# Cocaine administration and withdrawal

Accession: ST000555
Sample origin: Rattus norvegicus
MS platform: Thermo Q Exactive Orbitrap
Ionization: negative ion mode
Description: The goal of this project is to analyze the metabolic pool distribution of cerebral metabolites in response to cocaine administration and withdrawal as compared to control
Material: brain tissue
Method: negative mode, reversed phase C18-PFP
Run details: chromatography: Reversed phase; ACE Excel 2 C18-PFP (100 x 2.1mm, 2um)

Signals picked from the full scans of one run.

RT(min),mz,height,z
5.95,997.2,1.3e4,-
5.95,872.5,1.3e4,-
5.95,701.5,1.3e4,-
5.95,540.5,1.2e4,-
5.95,820.5,1.2e4,-
5.95,663.8,1.2e4,-
5.95,958.6,1.2e4,-
5.95,604.5,1.1e4,-
5.95,544.1,1.1e4,-
5.95,886.7,1.0e4,-
5.95,817.6,9.2e3,1
5.95,476.5,8.9e3,-
5.95,525.7,8.1e3,-
5.95,537.6,7.9e3,-
5.95,533.6,7.6e3,-
5.95,800.4,7.4e3,-
5.95,524.4,6.9e3,-
5.95,855.6,6.7e3,-
5.96,891.3,3.6e4,-
5.96,731.6,2.1e4,-
5.96,473.3,1.7e4,-
5.96,924.8,1.6e4,-
5.96,925.8,1.5e4,-
5.96,996.8,1.3e4,-
5.96,343.4,1.1e4,-
5.96,918.5,1.1e4,-
5.96,443.4,1.1e4,-
5.96,257.3,8.8e3,-
5.96,909.5,8.6e3,-
5.96,721.6,8.6e3,-
5.96,613.3,8.5e3,-
5.96,203.1,8.4e3,-
5.96,825.4,8.3e3,-
5.96,992.7,7.6e3,-
5.97,185.0,1.8e4,-
5.97,963.1,1.6e4,-
5.97,590.6,1.5e4,-
5.97,979.6,1.3e4,-
5.97,512.4,1.2e4,-
5.97,706.3,1.2e4,-
5.97,858.6,9.9e3,-
5.97,981.8,9.4e3,-
5.97,838.7,8.9e3,-
5.97,567.7,8.7e3,-
5.97,506.6,8.0e3,-
5.97,952.4,7.9e3,-
5.97,497.5,7.5e3,-
5.97,113.0,1.8e4,-
5.97,826.1,1.6e4,1
5.97,692.8,1.5e4,-
5.97,336.4,1.3e4,-
5.97,696.6,9.7e3,-
5.97,999.0,9.5e3,-
5.97,426.3,7.5e3,-
5.98,902.2,4.8e4,1
5.98,673.6,4.8e4,-
5.98,976.2,4.5e4,1
5.98,608.9,3.6e4,1
5.98,987.3,2.9e4,1
5.98,744.8,2.4e4,1
5.98,930.2,2.2e4,-
5.98,732.7,1.6e4,-
5.98,995.0,1.5e4,-
5.98,822.2,1.4e4,-
5.98,871.1,1.2e4,-
5.98,412.4,1.1e4,-
5.98,711.4,1.1e4,-
5.98,586.2,1.1e4,-
5.98,757.8,8.6e3,-
5.98,442.4,8.2e3,-
5.98,536.7,7.4e3,-
5.98,599.9,7.3e3,-
5.98,618.8,7.2e3,-
5.99,405.1,5.1e4,1
5.99,709.2,2.9e4,-
5.99,273.3,2.8e4,-
5.99,437.9,2.5e4,-
5.99,335.3,2.4e4,-
5.99,774.6,2.3e4,-
5.99,834.5,2.1e4,-
5.99,374.4,1.8e4,-
5.99,851.5,1.4e4,-
5.99,474.9,1.3e4,-
5.99,169.1,1.2e4,-
5.99,205.2,1.2e4,-
5.99,641.4,1.2e4,-
5.99,747.1,1.0e4,-
5.99,440.6,1.0e4,-
5.99,982.8,9.6e3,-
5.99,111.1,9.3e3,-
5.99,434.6,9.0e3,-
5.99,544.7,8.9e3,-
5.99,589.8,8.6e3,-
5.99,221.1,8.3e3,-
5.99,770.0,8.3e3,-
5.99,734.2,8.2e3,-
5.99,349.3,7.4e3,-
5.99,761.7,3.7e4,-
5.99,373.4,3.3e4,-
5.99,423.2,3.2e4,-
